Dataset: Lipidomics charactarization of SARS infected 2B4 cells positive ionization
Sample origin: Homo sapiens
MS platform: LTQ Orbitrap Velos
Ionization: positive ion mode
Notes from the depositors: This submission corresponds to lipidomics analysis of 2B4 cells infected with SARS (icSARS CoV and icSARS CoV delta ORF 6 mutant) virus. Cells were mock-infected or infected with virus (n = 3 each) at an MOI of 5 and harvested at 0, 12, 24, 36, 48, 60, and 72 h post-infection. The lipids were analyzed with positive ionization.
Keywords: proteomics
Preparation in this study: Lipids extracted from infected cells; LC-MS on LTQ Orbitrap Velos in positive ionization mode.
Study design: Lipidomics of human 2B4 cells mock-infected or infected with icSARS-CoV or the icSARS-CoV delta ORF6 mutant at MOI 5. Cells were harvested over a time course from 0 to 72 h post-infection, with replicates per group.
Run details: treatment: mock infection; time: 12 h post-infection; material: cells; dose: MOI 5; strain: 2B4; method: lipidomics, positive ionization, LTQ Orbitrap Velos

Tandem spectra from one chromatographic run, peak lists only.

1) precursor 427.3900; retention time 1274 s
```text
pico 270.2787 intens. 7
pico 324.3254 intens. 100
pico 371.2209 intens. 43
```

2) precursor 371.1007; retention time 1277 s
```text
pico 91.0574 intens. 12
pico 257.1164 intens. 3
pico 266.9990 intens. 6
pico 268.9783 intens. 7
pico 285.0092 intens. 100
pico 285.1848 intens. 3
pico 299.0617 intens. 5
pico 313.1796 intens. 23
pico 315.1586 intens. 35
pico 353.2505 intens. 4
pico 355.0692 intens. 39
```

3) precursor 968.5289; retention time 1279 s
```text
pico 289.1838 intens. 13
pico 419.2459 intens. 9
pico 493.3033 intens. 7
pico 573.4001 intens. 20
pico 703.4283 intens. 100
pico 741.5414 intens. 5
pico 817.5123 intens. 15
pico 853.3879 intens. 7
pico 857.5870 intens. 45
pico 859.2103 intens. 7
pico 932.3989 intens. 5
pico 949.9545 intens. 5
pico 951.3865 intens. 57
pico 952.1445 intens. 6
```

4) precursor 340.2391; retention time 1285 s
```text
pico 164.1153 intens. 10
pico 177.1077 intens. 18
pico 284.1626 intens. 100
pico 284.8552 intens. 7
pico 325.2217 intens. 4
```

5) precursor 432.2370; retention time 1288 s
```text
pico 171.1440 intens. 16
pico 172.1631 intens. 11
pico 279.1489 intens. 18
pico 312.3257 intens. 14
pico 320.8468 intens. 23
pico 322.9257 intens. 11
pico 361.2516 intens. 19
pico 375.2726 intens. 15
pico 376.2091 intens. 28
pico 403.3036 intens. 18
pico 404.2999 intens. 10
pico 413.3183 intens. 18
pico 414.2603 intens. 70
pico 415.2068 intens. 100
```

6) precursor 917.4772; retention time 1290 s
```text
pico 847.4128 intens. 16
pico 873.5134 intens. 2
pico 899.4901 intens. 2
pico 900.5374 intens. 1
pico 917.4831 intens. 100
```

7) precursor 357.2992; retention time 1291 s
```text
pico 101.0410 intens. 8
pico 117.0108 intens. 7
pico 180.0754 intens. 37
pico 181.0713 intens. 29
pico 192.0710 intens. 18
pico 193.1545 intens. 20
pico 239.2509 intens. 7
pico 257.2264 intens. 8
pico 300.1538 intens. 22
pico 301.1527 intens. 100
pico 309.2619 intens. 11
pico 329.3136 intens. 10
pico 339.2597 intens. 45
pico 340.2350 intens. 10
```

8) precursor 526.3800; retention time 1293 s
```text
pico 104.1070 intens. 47
pico 105.1103 intens. 13
pico 184.0733 intens. 100
pico 185.0769 intens. 35
pico 186.0777 intens. 21
pico 211.0962 intens. 10
pico 270.2793 intens. 7
pico 271.2827 intens. 8
pico 508.3648 intens. 9
```

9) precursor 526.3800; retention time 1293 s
```text
pico 184.0426 intens. 26
pico 185.0359 intens. 9
pico 186.0780 intens. 3
pico 506.3973 intens. 4
pico 507.4057 intens. 100
pico 508.3983 intens. 79
pico 509.4056 intens. 4
```

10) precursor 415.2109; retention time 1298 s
```text
pico 91.0522 intens. 3
pico 119.0307 intens. 100
pico 126.9804 intens. 6
pico 133.0130 intens. 6
pico 247.0460 intens. 4
pico 270.2332 intens. 9
pico 277.0801 intens. 8
pico 279.0988 intens. 3
pico 295.0812 intens. 25
pico 359.1759 intens. 5
pico 397.2858 intens. 10
```

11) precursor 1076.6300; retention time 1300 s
```text
pico 265.1623 intens. 5
pico 499.3132 intens. 3
pico 549.3385 intens. 15
pico 550.4812 intens. 16
pico 551.3392 intens. 14
pico 794.4191 intens. 5
pico 833.5118 intens. 10
pico 834.4885 intens. 49
pico 835.4774 intens. 100
pico 869.4952 intens. 3
pico 1041.7179 intens. 7
pico 1058.6295 intens. 13
pico 1059.7034 intens. 10
```

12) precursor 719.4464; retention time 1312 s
```text
pico 366.2016 intens. 3
pico 368.1432 intens. 3
pico 478.1149 intens. 5
pico 488.2407 intens. 21
pico 516.2335 intens. 12
pico 534.1761 intens. 16
pico 544.3140 intens. 100
pico 590.3504 intens. 3
pico 600.3749 intens. 19
pico 656.3975 intens. 9
```

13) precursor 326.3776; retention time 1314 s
```text
pico 183.0813 intens. 14
pico 256.2103 intens. 15
pico 268.3109 intens. 11
pico 269.1909 intens. 9
pico 270.1654 intens. 27
pico 271.1743 intens. 6
pico 280.2341 intens. 8
pico 284.2820 intens. 9
pico 290.2922 intens. 9
pico 298.2937 intens. 100
pico 307.3641 intens. 11
pico 308.2514 intens. 94
pico 309.2500 intens. 24
pico 311.2798 intens. 7
```

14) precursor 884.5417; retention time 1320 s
```text
pico 287.0213 intens. 12
pico 602.5146 intens. 9
pico 621.5759 intens. 27
pico 624.5246 intens. 52
pico 699.5125 intens. 22
pico 797.5562 intens. 17
pico 811.5081 intens. 10
pico 824.6187 intens. 10
pico 825.6724 intens. 13
pico 848.1322 intens. 15
pico 849.6124 intens. 27
pico 866.4807 intens. 100
pico 867.6052 intens. 35
pico 876.3875 intens. 11
```

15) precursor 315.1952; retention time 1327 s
```text
pico 110.1355 intens. 5
pico 239.2307 intens. 5
pico 240.2520 intens. 33
pico 241.2655 intens. 6
pico 254.3126 intens. 5
pico 255.2135 intens. 7
pico 258.2057 intens. 30
pico 259.1187 intens. 22
pico 269.0789 intens. 5
pico 284.2979 intens. 5
pico 296.2619 intens. 100
pico 297.2435 intens. 80
pico 300.1765 intens. 7
pico 301.1096 intens. 12
```

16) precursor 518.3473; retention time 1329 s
```text
pico 389.1420 intens. 14
pico 429.2955 intens. 11
pico 443.2604 intens. 14
pico 444.1768 intens. 11
pico 445.2055 intens. 36
pico 459.3036 intens. 19
pico 461.2393 intens. 41
pico 462.2362 intens. 53
pico 472.3147 intens. 31
pico 483.3054 intens. 61
pico 499.3450 intens. 40
pico 500.3760 intens. 100
pico 501.3342 intens. 75
pico 509.5939 intens. 12
```

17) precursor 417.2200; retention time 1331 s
```text
pico 129.0393 intens. 24
pico 297.1132 intens. 7
pico 305.1065 intens. 4
pico 311.1222 intens. 8
pico 323.1322 intens. 4
pico 347.1351 intens. 7
pico 361.1547 intens. 100
pico 375.1655 intens. 6
pico 389.2279 intens. 87
pico 399.2509 intens. 30
```

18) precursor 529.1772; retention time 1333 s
```text
pico 155.1257 intens. 8
pico 329.1678 intens. 3
pico 332.3542 intens. 7
pico 339.9796 intens. 9
pico 387.2518 intens. 5
pico 399.2152 intens. 4
pico 455.3086 intens. 18
pico 456.3197 intens. 4
pico 473.2656 intens. 64
pico 510.4063 intens. 11
pico 511.5439 intens. 37
pico 512.1625 intens. 100
```

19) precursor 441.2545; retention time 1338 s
```text
pico 329.1299 intens. 11
pico 385.1927 intens. 100
pico 441.2600 intens. 13
```

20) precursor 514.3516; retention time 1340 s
```text
pico 145.0492 intens. 8
pico 226.2531 intens. 4
pico 227.1283 intens. 6
pico 244.2625 intens. 5
pico 270.2067 intens. 13
pico 270.2787 intens. 100
pico 271.2821 intens. 22
pico 283.2642 intens. 4
pico 288.2891 intens. 22
pico 289.2929 intens. 5
pico 298.3096 intens. 4
pico 399.3231 intens. 11
pico 443.3481 intens. 12
pico 444.3519 intens. 7
```

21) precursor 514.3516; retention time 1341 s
```text
pico 270.2622 intens. 27
pico 271.3187 intens. 8
pico 385.1924 intens. 7
pico 399.4226 intens. 5
pico 441.2594 intens. 100
pico 443.3277 intens. 8
pico 457.3170 intens. 5
pico 458.3062 intens. 10
pico 468.4239 intens. 5
pico 479.3702 intens. 5
pico 495.4656 intens. 9
pico 496.4078 intens. 28
pico 497.3197 intens. 51
pico 505.4149 intens. 8
```

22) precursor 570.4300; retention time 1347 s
```text
pico 195.1116 intens. 9
pico 270.2479 intens. 18
pico 283.1638 intens. 21
pico 304.2780 intens. 28
pico 311.1819 intens. 48
pico 358.2589 intens. 12
pico 359.2220 intens. 22
pico 360.2401 intens. 55
pico 361.2431 intens. 25
pico 388.2176 intens. 29
pico 514.4039 intens. 14
pico 526.4921 intens. 13
pico 552.4307 intens. 100
pico 553.4481 intens. 65
```

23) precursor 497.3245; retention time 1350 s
```text
pico 342.3181 intens. 4
pico 367.2253 intens. 8
pico 381.2711 intens. 10
pico 395.3040 intens. 5
pico 423.1442 intens. 4
pico 441.2340 intens. 100
pico 442.2263 intens. 10
pico 451.2972 intens. 14
pico 453.4174 intens. 4
pico 461.2130 intens. 10
pico 478.3451 intens. 7
pico 479.3579 intens. 72
pico 480.3929 intens. 22
pico 497.3200 intens. 17
```

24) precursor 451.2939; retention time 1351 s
```text
pico 315.2289 intens. 10
pico 345.2397 intens. 6
pico 351.2054 intens. 20
pico 381.2160 intens. 13
pico 397.3073 intens. 3
pico 415.3173 intens. 100
pico 421.2841 intens. 3
pico 451.2920 intens. 78
```

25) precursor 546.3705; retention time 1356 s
```text
pico 177.0309 intens. 9
pico 249.0569 intens. 10
pico 403.2745 intens. 3
pico 487.2910 intens. 11
pico 490.2979 intens. 4
pico 510.5523 intens. 6
pico 511.4589 intens. 9
pico 518.3206 intens. 3
pico 527.4236 intens. 3
pico 528.4342 intens. 34
pico 529.3797 intens. 100
```

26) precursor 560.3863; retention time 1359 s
```text
pico 343.1887 intens. 20
pico 397.3016 intens. 21
pico 413.3233 intens. 10
pico 417.2469 intens. 8
pico 445.2449 intens. 8
pico 459.3781 intens. 10
pico 490.4756 intens. 12
pico 500.2249 intens. 11
pico 501.3371 intens. 29
pico 504.4066 intens. 10
pico 524.3510 intens. 10
pico 525.3556 intens. 30
pico 542.3569 intens. 68
pico 543.3787 intens. 100
```

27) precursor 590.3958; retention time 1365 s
```text
pico 132.0658 intens. 25
pico 177.0353 intens. 24
pico 380.2812 intens. 11
pico 381.4141 intens. 4
pico 427.3293 intens. 5
pico 447.2816 intens. 6
pico 530.4938 intens. 4
pico 534.3819 intens. 5
pico 554.4393 intens. 3
pico 555.4036 intens. 10
pico 560.3459 intens. 7
pico 572.4304 intens. 16
pico 573.4168 intens. 100
pico 574.1102 intens. 3
```

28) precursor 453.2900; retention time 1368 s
```text
pico 315.2283 intens. 13
pico 327.0772 intens. 5
pico 345.2387 intens. 7
pico 352.2086 intens. 18
pico 353.2020 intens. 38
pico 367.2625 intens. 24
pico 369.1247 intens. 15
pico 382.2187 intens. 14
pico 383.2130 intens. 22
pico 397.3059 intens. 6
pico 415.3170 intens. 57
pico 416.3207 intens. 34
pico 417.3232 intens. 6
pico 453.2871 intens. 100
```

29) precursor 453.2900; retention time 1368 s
```text
pico 341.1819 intens. 16
pico 353.1893 intens. 26
pico 367.2504 intens. 100
pico 382.1888 intens. 19
pico 383.2104 intens. 43
pico 397.2565 intens. 47
pico 411.1454 intens. 38
pico 415.3331 intens. 61
pico 416.2966 intens. 35
pico 417.3112 intens. 12
pico 423.2800 intens. 14
pico 434.3332 intens. 17
pico 435.3012 intens. 64
pico 436.3165 intens. 18
```

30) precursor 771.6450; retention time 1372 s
```text
pico 184.0489 intens. 11
pico 433.3072 intens. 7
pico 459.2947 intens. 8
pico 504.4433 intens. 4
pico 630.6210 intens. 11
pico 673.6647 intens. 11
pico 712.6750 intens. 4
pico 728.4892 intens. 5
pico 729.8994 intens. 4
pico 735.6309 intens. 4
pico 736.5826 intens. 8
pico 753.5932 intens. 34
pico 754.6089 intens. 100
pico 755.3669 intens. 5
```
